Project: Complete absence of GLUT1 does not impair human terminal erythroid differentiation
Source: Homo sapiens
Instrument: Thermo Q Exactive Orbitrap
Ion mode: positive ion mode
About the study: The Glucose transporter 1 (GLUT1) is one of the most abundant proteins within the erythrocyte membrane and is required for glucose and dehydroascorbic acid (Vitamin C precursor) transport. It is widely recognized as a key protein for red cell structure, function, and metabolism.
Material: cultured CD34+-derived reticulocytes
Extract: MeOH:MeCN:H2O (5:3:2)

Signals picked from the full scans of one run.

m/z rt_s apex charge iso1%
371.036 39 7.6e4 - -
136.076 39 3.0e5 - -
200.103 39 3.0e5 - -
404.089 39 2.8e5 - -
198.097 39 2.8e5 - -
590.154 39 2.7e5 - -
85.066 39 2.7e5 - -
418.125 39 2.3e5 - -
584.145 39 2.3e5 - -
194.118 39 2.3e5 - -
261.037 39 2.2e5 - -
137.046 39 2.1e5 - -
434.099 39 2.0e5 - -
424.101 39 1.9e5 - -
426.154 39 1.9e5 - -
213.123 39 1.9e5 - -
606.127 39 1.7e5 - -
349.055 39 1.7e5 - -
306.093 39 1.5e5 - -
410.122 39 1.4e5 - -
263.684 39 1.3e5 - -
155.081 39 1.3e5 - -
386.000 39 1.2e5 - -
360.083 39 1.2e5 - -
447.969 39 1.2e5 - -
710.221 39 1.1e5 - -
191.048 39 1.1e5 - -
162.022 39 1.1e5 - -
828.088 39 1.1e5 - -
526.360 39 1.0e5 - -
83.086 39 9.9e4 - -
162.076 39 9.8e4 - -
242.152 39 9.2e4 - -
421.958 39 8.7e4 - -
487.987 39 8.1e4 - -
290.523 39 7.9e4 - -
369.213 39 7.8e4 - -
509.970 39 7.7e4 - -
245.060 39 7.4e4 - -
118.123 39 7.2e4 - -
450.031 39 7.1e4 - -
426.070 39 7.0e4 - -
328.075 39 6.8e4 - -
256.080 39 6.5e4 - -
262.128 39 6.2e4 - -
172.133 39 5.6e4 - -
319.072 39 4.7e4 - -
384.771 40 3.0e5 2 36
470.143 40 2.5e5 - -
165.055 40 2.2e5 - -
402.130 40 2.0e5 - -
248.149 40 1.9e5 - -
585.374 40 1.9e5 1 41
215.139 40 1.6e5 - -
178.123 40 1.5e5 - -
123.044 40 1.3e5 - -
288.118 40 1.2e5 - -
168.065 40 7.2e4 - -
186.112 40 6.8e4 - -
108.081 40 6.6e4 - -
225.015 40 6.3e4 - -
407.982 40 5.9e4 - -
232.855 40 3.5e4 - -
163.060 40 8.3e4 - -
100.989 40 6.0e4 - -
247.057 40 3.8e4 - -
302.196 40 2.5e5 1 18
192.987 40 1.9e5 - -
113.000 40 1.7e5 - -
216.159 40 7.6e4 - -
298.993 40 6.3e4 - -
210.977 40 5.5e4 - -
476.961 40 4.6e4 - -
182.902 41 7.0e4 - -
200.907 41 4.8e4 - -
160.920 41 4.0e4 - -
176.894 41 4.0e4 - -
217.104 41 4.6e4 - -
213.046 41 4.2e4 - -
124.087 41 3.0e4 - -
272.794 41 2.7e4 - -
129.052 42 5.2e4 - -
135.003 42 5.1e4 - -
240.859 42 4.5e4 - -
320.975 42 3.6e4 - -
296.821 42 3.4e4 - -
312.795 42 3.4e4 - -
254.940 42 2.4e4 - -
140.011 42 1.1e5 - -
283.019 42 1.1e5 - -
300.862 42 4.4e4 - -
305.001 42 2.8e4 - -
278.881 43 1.3e5 - -
171.005 43 8.1e4 - -
243.026 43 5.7e4 - -
124.938 43 5.1e4 - -
253.970 43 4.1e4 - -
316.836 43 3.7e4 - -
260.870 43 3.1e4 - -
194.102 43 2.8e4 - -
